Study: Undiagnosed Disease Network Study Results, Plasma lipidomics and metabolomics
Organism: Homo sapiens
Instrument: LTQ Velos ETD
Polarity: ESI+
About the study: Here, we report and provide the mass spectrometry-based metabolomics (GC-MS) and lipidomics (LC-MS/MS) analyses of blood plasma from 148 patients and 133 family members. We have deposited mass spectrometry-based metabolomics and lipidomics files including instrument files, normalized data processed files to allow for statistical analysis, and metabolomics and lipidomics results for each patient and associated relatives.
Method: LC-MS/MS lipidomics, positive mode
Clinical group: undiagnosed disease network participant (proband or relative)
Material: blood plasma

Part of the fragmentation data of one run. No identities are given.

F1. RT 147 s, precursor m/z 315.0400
strong (>30%): 315.0367
medium (5-30%): 283.0103
weak (<5%): 300.1100 297.1230 287.1388 273.1231 269.1282 255.1127 227.1177 219.0392 189.0285 131.0636 118.9867

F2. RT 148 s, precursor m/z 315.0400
strong (>30%): 297.0650 287.1021 283.0432
medium (5-30%): 315.0389 300.0360 269.1632 255.1755 131.0725
weak (<5%): 298.2122 284.0221 280.1624 242.1177 220.1704 219.0172

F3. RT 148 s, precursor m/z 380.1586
strong (>30%): 215.0678 197.0571
medium (5-30%): 293.0546 243.0173 167.0465 119.0695 97.0045

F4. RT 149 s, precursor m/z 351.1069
strong (>30%): 172.1230 171.1198
medium (5-30%): 192.0942 143.0880 114.1228

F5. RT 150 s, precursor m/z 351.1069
strong (>30%): 333.3773 319.0244 293.0993 219.2086 218.1499 172.1238 171.2232
medium (5-30%): 331.3565 291.0948 246.9994 237.2648 211.0318 210.1039 192.1905

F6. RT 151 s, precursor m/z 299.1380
strong (>30%): 281.1789 199.1053
medium (5-30%): 282.1532 271.2598 267.1604 253.2634 242.9990 240.2675 239.2194 235.1459 211.1404 194.9501 181.1708 142.9842

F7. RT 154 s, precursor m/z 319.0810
strong (>30%): 302.0386 301.3674 287.1358 259.1556
medium (5-30%): 310.2716 277.0643 275.1174 261.1472 237.0229 157.1702 137.1534 118.9450 99.1143 84.9874

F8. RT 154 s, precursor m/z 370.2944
strong (>30%): 283.1968 154.0451 123.0230
medium (5-30%): 339.2184 254.1061 217.1422 199.1995 98.0740 95.1308 81.0007
weak (<5%): 353.1600 280.2553 135.0787 116.0623

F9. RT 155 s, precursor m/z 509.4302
strong (>30%): 356.2264 154.0851
medium (5-30%): 478.3354
weak (<5%): 492.4537 491.1565 479.4255 477.2942 451.0632 449.1590 427.0587 357.3312 123.0048

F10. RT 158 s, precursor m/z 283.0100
strong (>30%): 177.0352 132.9732 89.0243
medium (5-30%): 265.0588 239.1299 221.0889 195.0385
weak (<5%): 266.1283 241.1689 223.0578 151.0561

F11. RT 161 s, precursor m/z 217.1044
strong (>30%): 199.1837 185.1359
medium (5-30%): 200.1964 198.1584 175.0466 158.1563 154.9974 143.0524 132.0382 129.1548 121.0456 114.9776 102.9998 99.0122

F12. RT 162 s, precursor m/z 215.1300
strong (>30%): 118.9928 101.0249
medium (5-30%): 197.0810 165.0441 97.0481 83.1176
weak (<5%): 185.1317 183.1385 169.0908 150.9510 137.1078 89.0742

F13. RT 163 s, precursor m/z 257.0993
strong (>30%): 211.2091 159.0930
medium (5-30%): 240.8774 240.2018 238.2939 215.1443 210.1429 197.1260 182.9607 163.1272 155.0815 143.1815 140.0290 117.0921

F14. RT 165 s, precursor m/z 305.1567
strong (>30%): 287.1809 273.1090
medium (5-30%): 290.9884 260.2399 259.1893 247.1305 245.0434 241.0666 227.1183 226.1064 223.1025 177.9545 173.1234 125.1077

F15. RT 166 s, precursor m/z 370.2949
strong (>30%): 154.1099 123.0343
medium (5-30%): 353.2639 352.3214 339.2861 338.1597 324.1534 283.1669 217.1386 199.1150 147.0165 81.0315 78.9833
weak (<5%): 251.2322

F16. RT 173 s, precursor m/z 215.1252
strong (>30%): 197.1514 187.1868 183.2238 141.0883 119.0519 101.1169
medium (5-30%): 199.8780 185.0346 173.0406 143.0036 117.0681 111.0248 83.0794 73.0377

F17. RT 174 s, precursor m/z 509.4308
strong (>30%): 478.3688 356.2807 154.1427
weak (<5%): 492.2926 491.2987 479.3965 477.2151 451.2211 367.2004 357.3288 338.3189 123.0297

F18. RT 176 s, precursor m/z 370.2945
strong (>30%): 154.1013 122.9882
medium (5-30%): 339.2778 199.1858 98.0650
weak (<5%): 353.0563 338.0186 288.2972 283.1080 244.1096 243.2000 161.2036 95.1008 79.0943

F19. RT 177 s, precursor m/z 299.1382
strong (>30%): 299.1345 281.2386
medium (5-30%): 282.2020 267.1441 254.8317 253.2888 239.1401 225.1415 199.0919
weak (<5%): 284.2654 238.1579 210.9222 189.1573 155.0905

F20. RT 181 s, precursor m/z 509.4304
strong (>30%): 356.2027 154.0905
medium (5-30%): 478.3065 357.1893
weak (<5%): 492.2719 491.2003 479.3712 477.0655 438.3558 426.9243 369.2575 338.1517 122.9789

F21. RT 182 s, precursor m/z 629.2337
strong (>30%): 343.0224 331.0174
medium (5-30%): 371.2448 332.0130
weak (<5%): 611.3566 610.4376 597.2016 585.0699 569.1121 512.1514 344.0750 327.1354 260.0155

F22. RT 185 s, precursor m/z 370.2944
strong (>30%): 153.9878 123.0011
medium (5-30%): 216.9583 199.0340 98.0670 81.1127
weak (<5%): 353.1522 339.1489 287.3055 283.1436 243.2514 233.1806 95.0060 78.9996

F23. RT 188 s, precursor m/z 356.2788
strong (>30%): 310.0434 140.0604 123.0268
medium (5-30%): 339.1769 338.1984 325.2752 324.2950 300.1682 297.1430 280.0576 218.2207 217.0827 199.0666 184.9488

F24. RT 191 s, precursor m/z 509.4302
strong (>30%): 356.2525 154.0535
medium (5-30%): 478.3811
weak (<5%): 491.2123 479.5212 477.3829 449.1245 426.8692 357.2302 338.2715 155.0052 122.9875

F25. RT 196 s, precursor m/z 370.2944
strong (>30%): 154.0503 123.0304
medium (5-30%): 339.2372 217.1758 199.0558 98.0719 81.0293
weak (<5%): 353.2765 328.2351 312.2781 149.1281 135.0411 121.0731 95.0428

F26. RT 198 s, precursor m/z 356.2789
strong (>30%): 140.0165 123.0088
medium (5-30%): 339.2803 338.2469 322.0859 310.1542 300.3064 286.9389 286.0628 282.3526 199.1497 185.1233 154.1172
weak (<5%): 98.0621

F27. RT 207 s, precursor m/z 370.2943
strong (>30%): 154.0316 122.9867
medium (5-30%): 339.2411 217.1212 199.0200 98.0282 81.0356
weak (<5%): 352.1168 314.2790 161.0376 149.0021 137.0121 94.9765 79.0641

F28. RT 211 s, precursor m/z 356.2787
strong (>30%): 140.0661 123.1397
medium (5-30%): 339.3971 338.3314 325.3507 199.1850 185.1686 98.1337 81.0554
weak (<5%): 324.3661 322.2083 282.7769 241.1415 229.0308

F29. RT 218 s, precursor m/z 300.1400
strong (>30%): 283.2167
medium (5-30%): 284.0906 282.1201 265.2422 242.1488 133.1753
weak (<5%): 272.2455 270.3022 268.0981 215.1292 213.9207 203.0422 173.7942 166.1391

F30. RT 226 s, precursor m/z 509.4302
strong (>30%): 509.4343 356.2700
medium (5-30%): 478.3923 154.0414
weak (<5%): 491.3067 479.4796 477.3175 473.3271 450.8842 357.3704 338.3454 123.0987
